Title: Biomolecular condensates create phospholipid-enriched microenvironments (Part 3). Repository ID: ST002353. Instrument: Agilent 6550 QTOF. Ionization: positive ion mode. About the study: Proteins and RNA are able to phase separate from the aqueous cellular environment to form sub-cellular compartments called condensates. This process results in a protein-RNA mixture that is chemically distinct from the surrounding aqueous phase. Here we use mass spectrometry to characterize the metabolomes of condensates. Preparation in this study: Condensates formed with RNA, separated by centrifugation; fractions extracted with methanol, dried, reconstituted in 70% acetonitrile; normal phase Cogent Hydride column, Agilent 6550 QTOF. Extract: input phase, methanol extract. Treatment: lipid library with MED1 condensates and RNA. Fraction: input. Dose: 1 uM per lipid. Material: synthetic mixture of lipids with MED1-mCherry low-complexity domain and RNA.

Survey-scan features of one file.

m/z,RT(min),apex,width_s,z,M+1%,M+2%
559.048,18.17,8.1e3,58,-,-,-
479.163,18.17,4.9e3,66,-,-,-
469.078,18.17,4.6e3,71,-,-,-
344.902,18.17,2.6e3,16,3,89,-
109.101,18.17,2.6e3,20,-,-,-
413.156,18.17,2.0e3,10,-,-,-
226.988,18.19,4.0e4,62,-,-,-
289.106,18.19,4.0e3,91,-,-,-
649.017,18.19,3.6e3,44,-,-,-
289.250,18.19,3.1e3,17,-,-,-
346.171,18.19,2.8e3,68,-,-,-
242.007,18.19,2.8e3,41,-,-,-
435.026,18.19,2.6e3,20,-,-,-
312.996,18.19,2.6e3,20,-,-,-
199.134,18.19,2.1e3,12,-,-,-
723.054,18.19,1.8e3,20,-,-,-
366.997,18.20,1.6e4,56,-,-,-
567.014,18.20,7.3e3,46,-,-,-
731.096,18.20,5.0e3,107,-,-,-
396.046,18.20,4.1e3,76,-,-,-
353.007,18.20,3.2e3,49,-,-,-
486.014,18.20,3.2e3,31,-,-,-
313.274,18.20,3.1e3,13,-,-,-
421.333,18.20,2.0e3,11,-,-,-
343.293,18.20,2.0e3,14,-,-,-
294.951,18.20,1.8e3,9,-,-,-
397.160,18.22,1.4e4,88,1,29,-
299.222,18.22,8.8e3,118,-,-,-
304.965,18.22,7.8e3,61,-,-,-
300.939,18.22,5.5e3,68,-,-,-
641.051,18.22,4.9e3,51,-,-,-
468.971,18.22,4.8e3,46,-,-,-
226.188,18.22,2.8e3,24,-,-,-
239.199,18.22,2.0e3,8,-,-,-
403.008,18.24,3.3e4,72,-,-,-
218.937,18.24,2.7e4,104,-,-,-
285.241,18.24,3.6e3,12,-,-,-
314.239,18.24,3.3e3,111,-,-,-
464.891,18.24,3.2e3,63,-,-,-
336.078,18.24,3.1e3,72,-,-,-
381.165,18.25,2.5e4,89,1,22,-
437.153,18.25,1.1e4,73,1,24,-
404.924,18.25,6.1e3,62,-,-,-
598.956,18.25,4.9e3,66,-,-,-
390.989,18.25,3.2e3,27,-,-,-
339.220,18.25,2.8e3,6,-,-,-
183.970,18.25,2.7e3,39,-,-,-
167.106,18.25,2.6e3,15,-,-,-
191.107,18.25,2.1e3,10,-,-,-
386.969,18.27,4.7e3,55,-,-,-
519.155,18.27,4.1e3,64,-,-,-
318.981,18.27,2.9e3,21,-,-,-
478.048,18.27,2.7e3,40,-,-,-
300.223,18.27,2.3e3,13,-,-,-
413.191,18.29,4.4e3,92,-,-,-
162.941,18.29,4.1e3,74,-,-,-
665.013,18.29,2.3e3,7,-,-,-
385.132,18.29,2.3e3,20,-,-,-
303.269,18.29,2.2e3,8,-,-,-
254.935,18.30,2.5e3,33,-,-,-
231.094,18.30,2.0e3,27,-,-,-
355.150,18.32,2.6e4,107,-,-,-
369.166,18.32,1.1e4,96,-,-,-
576.973,18.32,5.0e3,83,-,-,-
285.172,18.32,4.6e3,28,-,-,-
575.043,18.32,2.9e3,53,-,-,-
357.270,18.32,2.6e3,12,-,-,-
267.231,18.32,2.1e3,12,-,-,-
658.923,18.32,1.9e3,5,-,-,-
140.959,18.34,2.0e4,91,-,-,-
251.127,18.34,5.5e3,134,-,-,-
254.983,18.34,5.3e3,62,-,-,-
339.225,18.34,3.7e3,64,-,-,-
345.201,18.34,3.0e3,11,-,-,-
178.017,18.34,2.7e3,47,-,-,-
309.279,18.34,2.1e3,12,-,-,-
259.017,18.35,9.9e3,79,-,-,-
322.916,18.35,7.6e3,118,-,-,-
426.292,18.35,5.4e3,125,-,-,-
292.160,18.35,4.9e3,117,-,-,-
285.108,18.35,4.1e3,78,-,-,-
326.940,18.35,3.7e3,64,-,-,-
382.942,18.35,3.5e3,50,-,-,-
275.198,18.35,2.3e3,15,-,-,-
429.186,18.37,9.9e3,87,-,-,-
775.060,18.37,3.6e3,81,-,-,-
287.236,18.37,3.5e3,20,-,-,-
323.156,18.37,3.0e3,37,-,-,-
129.102,18.37,2.7e3,29,-,-,-
348.974,18.37,2.3e3,22,-,-,-
215.164,18.37,2.2e3,7,-,-,-
313.236,18.39,1.4e4,172,-,-,-
154.975,18.39,7.9e3,84,-,-,-
148.998,18.39,3.4e3,72,-,-,-
288.947,18.39,2.7e3,11,-,-,-
421.332,18.39,2.2e3,5,-,-,-
184.969,18.40,8.6e3,93,-,-,-
361.161,18.40,3.6e3,77,-,-,-
219.936,18.40,3.6e3,104,-,-,-
205.046,18.40,3.3e3,79,-,-,-
287.124,18.40,2.8e3,45,-,-,-
385.301,18.40,2.7e3,6,-,-,-
442.909,18.40,2.6e3,22,-,-,-
227.128,18.40,2.5e3,26,-,-,-
784.029,18.40,2.4e3,51,-,-,-
239.089,18.40,2.3e3,27,-,-,-
261.222,18.40,2.0e3,16,-,-,-
301.142,18.42,3.9e4,139,-,-,-
62.981,18.42,1.0e4,82,-,-,-
313.064,18.42,8.5e3,80,-,-,-
153.063,18.42,6.8e3,135,-,-,-
455.063,18.42,6.4e3,75,-,-,-
280.207,18.42,3.0e3,16,-,-,-
143.081,18.42,2.4e3,11,-,-,-
231.135,18.42,2.3e3,21,-,-,-
377.302,18.42,2.0e3,30,-,-,-
232.952,18.44,8.5e3,92,-,-,-
288.157,18.44,4.2e3,103,-,-,-
375.215,18.44,4.1e3,110,-,-,-
366.096,18.44,3.0e3,104,-,-,-
427.288,18.44,2.5e3,8,-,-,-
386.257,18.44,1.9e3,5,-,-,-
316.161,18.45,2.2e4,135,-,-,-
231.061,18.45,1.9e4,111,-,-,-
120.987,18.45,1.3e4,85,-,-,-
493.040,18.45,4.7e3,76,-,-,-
331.025,18.45,2.5e3,30,-,-,-
276.162,18.45,2.2e3,7,-,-,-
181.084,18.45,2.2e3,24,-,-,-
300.166,18.47,2.0e4,128,-,-,-
352.081,18.47,1.0e4,141,-,-,-
387.075,18.47,8.8e3,103,-,-,-
365.135,18.47,5.4e3,116,-,-,-
341.270,18.47,5.0e3,66,-,-,-
111.054,18.47,2.7e3,13,-,-,-
709.114,18.49,5.5e3,128,-,-,-
283.262,18.49,5.1e3,68,-,-,-
167.106,18.49,2.2e3,8,-,-,-
240.919,18.50,9.6e3,77,-,-,-
305.246,18.50,4.6e3,125,-,-,-
554.991,18.50,2.9e3,89,-,-,-
399.318,18.50,2.5e3,43,-,-,-
289.141,18.52,1.1e4,137,-,-,-
88.978,18.52,6.8e3,106,-,-,-
319.225,18.52,3.7e3,93,-,-,-
353.170,18.52,2.9e3,24,-,-,-
250.186,18.52,2.9e3,27,-,-,-
680.904,18.52,2.4e3,35,-,-,-
123.080,18.52,2.1e3,8,-,-,-
207.137,18.52,2.0e3,10,-,-,-
281.137,18.54,5.3e3,126,-,-,-
278.264,18.54,2.5e3,19,-,-,-
363.178,18.55,1.4e4,146,-,-,-
353.083,18.55,2.7e3,23,-,-,-
182.970,18.55,2.6e3,59,-,-,-
285.131,18.55,2.6e3,29,-,-,-
302.147,18.57,8.2e3,137,-,-,-
296.210,18.57,4.8e3,93,-,-,-
753.078,18.57,4.4e3,102,-,-,-
471.058,18.57,4.1e3,100,-,-,-
331.259,18.57,2.5e3,15,-,-,-
154.048,18.57,2.3e3,15,-,-,-
345.168,18.59,1.2e4,133,-,-,-
217.082,18.59,3.6e3,125,-,-,-
257.115,18.59,3.4e3,113,-,-,-
258.949,18.60,6.1e3,105,-,-,-
305.208,18.60,3.6e3,120,-,-,-
273.109,18.60,2.5e3,33,-,-,-
181.086,18.60,2.3e3,9,-,-,-
658.921,18.60,2.0e3,7,-,-,-
343.224,18.62,6.7e3,85,-,-,-
286.208,18.62,2.8e3,59,-,-,-
185.117,18.62,2.4e3,22,-,-,-
370.169,18.62,2.3e3,8,-,-,-
278.146,18.64,4.2e3,95,-,-,-
369.306,18.64,3.2e3,48,-,-,-
219.103,18.64,3.0e3,55,-,-,-
340.214,18.65,3.7e3,70,-,-,-
220.934,18.65,2.9e3,95,-,-,-
636.941,18.65,2.7e3,45,-,-,-
233.190,18.65,2.2e3,10,-,-,-
140.068,18.67,8.2e3,88,-,-,-
303.156,18.68,4.7e3,105,-,-,-
273.179,18.68,4.0e3,76,-,-,-
345.202,18.68,3.5e3,12,-,-,-
341.241,18.68,3.1e3,16,-,-,-
264.244,18.68,2.7e3,26,-,-,-
295.152,18.70,4.9e3,13,-,-,-
223.130,18.70,4.5e3,79,-,-,-
292.194,18.70,3.4e3,9,-,-,-
401.208,18.70,2.6e3,10,-,-,-
197.117,18.70,2.1e3,6,-,-,-
309.280,18.70,2.1e3,8,-,-,-
365.094,18.72,1.6e4,156,-,-,-
285.206,18.72,1.3e4,184,-,-,-
321.204,18.72,4.0e3,112,-,-,-
361.197,18.72,3.0e3,109,-,-,-
179.143,18.72,2.1e3,10,-,-,-
305.172,18.73,8.5e3,121,-,-,-
300.885,18.73,6.8e3,98,-,-,-
